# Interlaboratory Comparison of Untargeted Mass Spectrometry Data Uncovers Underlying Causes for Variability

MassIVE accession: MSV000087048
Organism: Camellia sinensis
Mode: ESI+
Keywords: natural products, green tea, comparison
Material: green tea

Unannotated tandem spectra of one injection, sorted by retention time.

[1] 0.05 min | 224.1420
60.079 4
77.039 2
79.054 6
91.055 3
93.070 34
94.074 4
97.971 4
101.951 3
119.051 6
121.065 24
122.070 3
137.964 4
141.938 2
141.961 3
153.914 4
165.056 100
165.914 5
166.058 7
167.912 9
168.947 2
169.907 3
182.960 3
185.903 2

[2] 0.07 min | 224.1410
79.054 8
93.070 31
94.073 3
97.970 6
101.950 4
121.065 30
122.067 4
136.932 2
138.972 3
141.935 2
141.960 6
153.912 3
165.055 100
165.912 6
166.058 10
167.911 10
168.947 2
182.958 2
185.904 3

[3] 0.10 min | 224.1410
58.066 3
60.081 2
79.053 8
93.070 41
97.969 9
101.951 4
119.051 5
121.066 28
122.069 3
137.967 3
138.972 3
141.959 4
144.916 3
153.913 5
165.055 100
165.912 4
166.058 9
167.914 8
168.947 2
169.905 3
185.900 3

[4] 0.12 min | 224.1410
58.066 4
60.082 3
79.056 7
91.055 4
93.071 39
94.070 2
97.970 6
101.952 3
119.050 5
121.066 27
122.069 3
137.965 4
138.972 4
141.960 3
144.920 2
147.902 2
149.910 2
153.911 6
159.941 2
165.055 100
165.913 4
166.058 11
167.913 11
168.947 2
169.908 2
182.961 2
185.901 2
190.935 2

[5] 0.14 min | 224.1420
58.065 6
60.081 3
79.055 6
91.057 5
93.071 33
97.971 9
101.950 7
119.050 6
120.053 2
121.066 36
137.967 3
138.971 2
141.956 4
149.903 2
153.913 5
165.056 100
165.921 2
166.058 8
167.913 9
168.950 2
169.908 2

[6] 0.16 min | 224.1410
58.064 3
60.081 4
79.054 5
91.055 2
93.070 33
94.073 3
97.970 5
101.950 4
119.050 4
121.065 29
122.068 3
136.930 3
138.975 3
141.960 3
149.903 3
153.911 6
165.055 100
165.912 3
166.059 8
167.913 8
168.952 3
169.905 2
185.901 3

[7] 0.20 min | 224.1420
58.064 2
60.082 4
79.055 7
93.070 31
94.076 2
97.970 7
101.953 3
113.962 3
119.050 5
121.066 32
122.070 2
137.962 3
138.970 3
141.960 6
153.913 2
165.055 100
165.913 6
166.058 12
167.913 6
169.903 3
182.963 3
185.901 3
190.932 2

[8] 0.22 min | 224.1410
60.080 3
79.055 5
93.071 33
97.970 9
101.951 4
119.051 4
121.066 27
122.071 3
137.965 2
138.971 4
141.936 3
141.959 3
149.906 2
153.914 3
165.055 100
165.914 4
166.050 2
166.059 7
167.915 8
175.921 2
185.903 3

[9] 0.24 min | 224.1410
60.081 2
79.054 8
91.056 2
93.071 29
94.073 2
97.972 7
101.951 3
113.965 2
119.046 3
119.055 2
121.065 31
122.070 2
137.965 4
138.971 5
141.935 3
141.960 4
153.912 6
165.056 100
165.912 6
166.058 10
167.905 3
167.917 7
168.948 2
169.907 3
182.961 4
185.904 2
190.933 3

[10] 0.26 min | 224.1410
58.065 3
60.080 3
79.057 7
91.054 2
93.071 29
94.075 2
97.970 5
101.951 5
119.049 5
121.065 25
137.965 3
138.971 3
141.958 3
153.910 6
165.055 100
165.911 3
166.057 11
167.911 7
182.961 3

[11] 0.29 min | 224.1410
58.066 2
79.054 8
91.054 3
93.071 28
94.075 3
97.968 7
101.950 4
119.050 4
121.066 29
122.066 2
137.965 6
138.973 2
141.961 4
149.902 2
153.911 4
165.056 100
165.913 6
166.057 8
167.912 12
169.908 4
175.919 2
182.959 2

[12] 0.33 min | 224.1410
58.065 4
60.082 3
79.055 8
93.071 30
97.969 12
101.949 7
119.047 3
121.065 24
122.070 5
136.937 2
138.973 3
141.937 3
141.960 7
153.911 2
165.055 100
165.909 3
166.058 10
167.913 9
168.947 3
169.908 2
182.963 3
185.901 3
190.931 3

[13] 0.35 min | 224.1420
58.064 3
60.080 4
79.055 9
93.071 33
94.075 4
97.970 6
101.952 3
119.049 4
121.065 32
122.072 3
137.968 2
141.938 2
141.959 4
149.903 4
153.912 6
165.056 100
165.919 4
166.058 13
167.913 8
168.947 3
182.959 3
185.901 2
190.922 2
190.938 2

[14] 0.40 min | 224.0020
58.064 6
60.080 4
79.054 8
82.984 2
93.069 23
108.963 11
109.962 3
110.962 4
119.050 3
121.066 28
122.068 6
128.978 3
138.913 10
138.972 26
139.977 8
140.969 9
144.939 13
154.966 10
156.967 4
156.996 3
162.958 2
165.056 100
166.060 15
166.959 14
167.060 3
182.904 26
182.964 99
183.964 30
184.961 41
185.963 13
186.038 2
186.914 3
186.964 5
200.973 15
201.974 4
202.972 5

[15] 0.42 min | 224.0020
58.066 2
79.056 6
90.977 6
91.055 2
93.070 31
94.073 3
119.050 3
121.066 32
122.071 4
138.969 2
165.055 100
166.060 12
166.958 2
179.126 2
182.907 2
183.964 2
206.099 2

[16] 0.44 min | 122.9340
51.934 27
78.931 12
80.896 44
82.013 100
82.029 13
84.015 18
94.031 7
98.060 8
108.044 23
117.044 32

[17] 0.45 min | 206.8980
57.036 4
58.067 6
72.047 5
74.060 20
84.086 6
85.029 12
86.060 36
94.930 9
97.029 7
98.061 7
100.078 13
122.062 4
122.082 5
122.925 48
123.930 4
124.920 22
126.011 8
126.054 18
128.068 14
134.029 4
140.070 6
141.076 8
146.988 7
150.069 5
158.083 16
167.912 5
170.086 14
172.094 5
172.106 7
188.092 43
189.084 6
189.101 6
190.109 100
190.962 19
191.945 52
192.109 7

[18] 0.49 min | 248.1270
85.028 5
86.061 21
87.043 19
90.055 12
97.029 19
98.061 48
99.043 5
102.055 21
104.070 17
104.108 6
109.029 5
115.040 5
116.071 34
126.055 7
127.040 10
128.071 12
130.051 8
143.057 11
144.065 11
164.072 11
168.066 13
170.082 11
174.077 5
182.082 39
183.085 7
184.098 6
188.092 24
194.081 19
202.108 10
212.091 17
216.087 64
230.103 100
231.104 13
232.082 11
232.115 10
234.097 68

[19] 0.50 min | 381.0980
201.018 98
219.027 100
297.144 18
345.129 23

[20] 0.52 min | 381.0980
201.016 91
219.027 100
244.957 20
297.107 20
297.143 18

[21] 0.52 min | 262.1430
72.081 14
84.081 5
85.028 3
86.061 4
87.045 2
97.029 9
98.060 7
99.044 2
102.092 4
104.072 3
114.093 3
116.071 9
118.087 22
127.040 11
128.071 3
130.087 19
143.058 5
144.064 4
150.091 5
161.070 7
180.103 3
182.082 9
194.081 4
196.096 11
198.114 23
199.115 4
212.092 3
216.123 90
217.127 13
230.103 25
234.134 13
243.104 3
244.118 72
245.121 12
246.097 4
248.113 100

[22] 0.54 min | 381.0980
150.952 55
201.016 79
216.959 17
219.027 100
244.957 81
262.967 33
288.949 27
306.959 17

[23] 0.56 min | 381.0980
150.952 55
201.018 77
216.966 15
217.970 15
219.028 100
220.031 15
228.961 20
244.958 86
262.966 58
288.948 42

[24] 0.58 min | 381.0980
150.952 85
172.973 19
201.016 83
216.964 24
217.970 17
218.978 17
219.026 90
244.957 100
252.828 33
262.967 35
288.950 18

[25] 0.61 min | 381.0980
150.952 100
173.023 13
201.015 88
201.955 42
213.982 16
215.971 20
216.962 18
217.967 36
219.027 71
224.986 18
242.998 14
244.958 42
248.990 13
252.071 21
252.832 47
260.974 18
262.967 48
272.062 15
288.950 16
298.830 14
304.029 14

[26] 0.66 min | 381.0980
107.004 22
145.972 12
150.951 100
155.987 14
164.967 12
171.979 16
172.973 20
191.948 20
193.967 24
194.981 17
198.997 12
201.015 29
201.955 60
212.993 14
215.973 16
217.974 34
218.972 12
219.029 38
220.998 22
221.965 78
221.977 24
224.983 12
228.983 31
233.978 12
243.001 13
244.955 40
244.970 13
247.004 16
252.825 36
261.009 17
262.986 19
272.086 19
272.973 20
298.827 12
305.010 17
307.002 23

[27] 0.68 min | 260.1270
70.065 5
85.029 3
97.028 5
98.987 2
100.075 5
116.071 31
127.038 6
128.072 43
133.950 5
134.957 2
136.932 4
150.953 6
162.952 6
163.959 10
178.948 2
181.970 3
196.095 6
198.111 4
198.891 3
213.916 3
214.107 34
215.110 3
224.093 3
232.119 35
233.120 5
242.103 100
243.105 14
244.118 4

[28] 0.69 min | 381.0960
129.980 14
136.965 15
148.959 14
150.952 80
156.957 15
172.974 15
182.041 21
182.972 12
191.951 19
201.958 60
210.953 18
215.974 28
217.968 38
221.966 32
226.983 13
228.985 30
243.001 17
244.956 47
251.016 14
252.831 100
252.951 14
262.972 25
270.969 21
286.983 15
288.985 48
298.836 54
300.847 18
304.998 13
305.915 17
338.029 13
342.968 13
346.114 16
348.019 13
363.141 12
364.119 17
364.146 12

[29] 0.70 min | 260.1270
70.065 4
85.028 3
97.029 2
98.984 7
99.044 2
100.075 2
116.072 16
127.041 4
128.071 27
129.075 3
133.950 8
134.954 5
136.934 7
145.049 2
150.092 2
150.952 6
151.958 3
154.087 2
162.952 4
163.960 15
164.963 3
179.967 3
180.103 3
181.969 3
196.097 6
198.114 4
213.918 5
214.108 25
215.105 3
216.122 10
232.119 33
233.119 5
234.126 2
242.103 100
243.107 14
244.114 10

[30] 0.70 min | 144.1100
60.055 5
62.019 16
67.992 4
70.066 5
79.022 33
84.081 98
86.061 38
87.045 74
88.049 7
90.948 4
96.961 23
97.969 6
97.994 10
98.096 19
102.014 6
102.055 6
103.955 12
104.070 22
104.078 5
104.988 5
105.981 64
106.982 16
107.001 17
111.055 12
113.990 6
114.987 100
115.986 12
116.006 10
116.910 10
116.980 4
119.933 4
123.992 39
128.082 18
129.068 7
134.921 45
135.926 7
